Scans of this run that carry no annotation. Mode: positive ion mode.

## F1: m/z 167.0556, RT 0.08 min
84.9604;100% 102.9708;12% 107.0861;3% 125.9866;5% 143.9971;4%
149.0452;10% 149.1325;2% 151.0246;2% 167.0556;24%

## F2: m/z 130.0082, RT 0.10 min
57.0706;2% 60.9873;3% 68.9528;3% 74.0971;4% 78.9977;32%
88.9532;4% 88.9907;2% 97.0082;100% 102.0135;6% 102.0222;5%
106.9921;3% 107.0011;3% 120.0240;29% 125.0026;2% 130.0082;10%

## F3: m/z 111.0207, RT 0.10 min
55.0550;2% 56.9655;4% 60.0452;2% 67.0550;3% 69.0706;3%
70.0133;2% 78.9996;13% 79.0186;7% 83.0611;4% 88.0049;100%
93.0704;4% 97.0101;17%

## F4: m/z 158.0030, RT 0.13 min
70.9424;3% 78.9977;10% 88.9530;3% 95.9739;5% 97.0082;19%
102.0918;8% 106.9924;74% 111.9688;31% 125.0029;100% 129.9792;8%
139.9635;5% 158.0029;3%

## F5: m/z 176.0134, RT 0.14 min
78.9976;8% 97.0082;12% 106.9925;84% 116.9765;3% 118.0867;2%
125.0029;100% 129.9792;2% 130.0172;3% 148.0186;4% 158.0030;55%
176.0136;21%

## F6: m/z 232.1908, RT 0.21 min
55.9352;10% 56.9990;4% 61.0517;4% 69.9861;4% 91.0469;4%
165.9728;5% 169.9330;11% 174.1281;10% 183.9125;19% 195.9127;8%
201.9230;8% 203.9385;5% 208.9124;8% 208.9554;4% 213.9230;100%
219.9414;7%

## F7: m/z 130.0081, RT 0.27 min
60.9871;4% 68.9528;6% 78.9977;31% 88.9532;4% 88.9908;2%
97.0082;100% 102.0136;6% 106.9925;2% 120.0240;27% 125.0025;3%
130.0081;7%

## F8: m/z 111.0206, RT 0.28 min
56.9656;3% 78.9996;10% 79.0185;2% 88.0049;100% 97.0101;15%

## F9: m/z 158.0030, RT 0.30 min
70.9424;4% 78.9977;11% 95.9740;4% 97.0081;21% 102.0917;4%
106.9924;60% 111.9688;34% 125.0028;100% 129.9789;7% 139.9636;5%
158.0029;4%

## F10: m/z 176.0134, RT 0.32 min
78.9977;7% 97.0081;12% 106.9925;83% 116.9767;2% 118.0868;3%
125.0029;100% 130.0170;2% 148.0188;3% 158.0031;57% 166.0292;3%
176.0137;24%

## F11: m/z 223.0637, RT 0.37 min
67.0548;5% 75.9979;5% 95.0857;4% 116.8768;5% 121.1016;7%
121.9239;4% 123.0811;4% 149.0235;100% 149.9694;4% 176.9721;14%
176.9806;15% 177.0549;36% 199.9965;32% 204.9277;8% 207.0324;10%
212.9419;4% 223.0638;43%

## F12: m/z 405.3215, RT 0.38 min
135.0298;4% 151.0244;41% 165.9739;2% 169.0348;100% 171.0139;3%
231.0244;2% 262.7986;2% 387.3116;2% 405.3219;39%

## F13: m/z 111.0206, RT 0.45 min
56.9655;4% 69.0454;2% 78.9997;12% 79.0185;5% 83.0499;2%
88.0049;100% 93.0705;2% 97.0101;12%

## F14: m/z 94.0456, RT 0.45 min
62.0245;35% 71.0298;100% 80.0351;4% 82.0144;2%

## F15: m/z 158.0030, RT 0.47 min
54.9477;3% 70.9425;7% 72.9582;2% 78.9977;13% 88.9530;5%
95.9740;7% 97.0082;21% 102.0918;4% 106.9925;76% 111.9688;51%
125.0029;100% 129.9792;14% 139.9636;7% 158.0032;5%

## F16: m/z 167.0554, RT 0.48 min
84.9603;100% 102.9707;10% 125.9866;4% 143.9969;3% 149.0451;8%
151.0246;2% 167.0556;16%

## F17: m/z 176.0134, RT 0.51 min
78.9977;9% 97.0081;12% 106.9924;89% 111.9686;3% 113.9845;2%
116.9765;4% 118.0867;4% 122.0197;4% 125.0028;100% 129.9795;2%
130.0082;3% 148.0188;5% 158.0031;60% 176.0135;24%

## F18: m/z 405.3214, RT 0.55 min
135.0293;6% 151.0244;46% 169.0348;100% 194.7835;2% 221.1670;3%
405.3219;34%

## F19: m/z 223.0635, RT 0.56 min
68.1008;5% 69.0705;5% 81.0705;5% 87.0810;5% 88.9123;5%
91.0577;5% 95.0861;6% 121.1012;5% 149.0236;100% 153.8212;5%
163.1111;5% 176.9720;15% 176.9808;18% 177.0549;34% 199.9968;36%
204.9286;5% 207.0331;11% 223.0634;43%

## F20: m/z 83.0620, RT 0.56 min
51.9959;28% 56.0503;100% 60.8778;30% 72.0286;84%

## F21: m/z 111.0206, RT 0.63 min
55.0549;2% 56.9654;5% 69.0707;2% 70.0132;3% 78.9996;13%
79.0185;6% 83.0497;2% 83.0608;2% 88.0049;100% 93.0704;2%
97.0102;17% 106.0046;2%

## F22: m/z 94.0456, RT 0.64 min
62.0245;28% 71.0298;100% 80.0350;5%

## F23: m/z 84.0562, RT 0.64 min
56.0502;12% 72.0285;7% 78.0653;2% 82.1038;3% 84.0563;100%

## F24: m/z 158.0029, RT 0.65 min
54.9476;4% 70.9425;5% 78.9976;11% 88.9528;3% 95.9740;9%
97.0081;17% 102.0919;2% 106.9924;76% 111.9687;51% 125.0028;100%
129.9793;12% 139.9632;8% 158.0026;5%

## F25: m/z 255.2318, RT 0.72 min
55.9351;5% 81.0704;3% 95.0860;3% 121.1019;2% 135.1171;2%
169.9330;8% 183.9124;18% 185.9283;5% 195.9124;6% 201.9231;6%
203.9383;3% 213.9227;100% 231.9334;26% 236.9385;15% 255.2317;7%

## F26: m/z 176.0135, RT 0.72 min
78.9977;9% 97.0082;9% 106.9925;74% 111.9686;2% 113.9842;2%
116.9767;3% 118.0867;4% 122.0195;2% 125.0029;100% 130.0085;2%
130.0170;4% 147.9696;3% 148.0186;3% 158.0031;56% 166.0289;3%
176.0135;24%

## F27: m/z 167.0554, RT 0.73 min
84.9603;100% 102.9707;11% 125.9866;4% 143.9969;4% 149.0450;7%
167.0555;17%

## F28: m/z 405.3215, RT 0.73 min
135.0294;7% 151.0243;48% 153.0040;3% 169.0348;100% 387.3101;4%
405.3212;35%

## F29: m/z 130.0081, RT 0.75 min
54.0729;2% 60.9872;4% 68.9529;5% 78.9977;43% 84.0451;3%
88.9531;4% 97.0081;100% 102.0134;6% 102.0223;4% 107.0012;3%
108.0614;2% 120.0239;31% 125.0026;3% 130.0081;12%

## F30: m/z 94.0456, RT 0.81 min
62.0245;32% 71.0298;100% 80.0352;3%

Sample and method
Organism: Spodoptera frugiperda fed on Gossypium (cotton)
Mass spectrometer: Q Exactive
Preparation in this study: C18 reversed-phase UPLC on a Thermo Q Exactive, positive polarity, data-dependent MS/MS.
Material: larval faeces
Method: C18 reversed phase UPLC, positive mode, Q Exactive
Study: Massive Cotton pos gutcontent faeces
MassIVE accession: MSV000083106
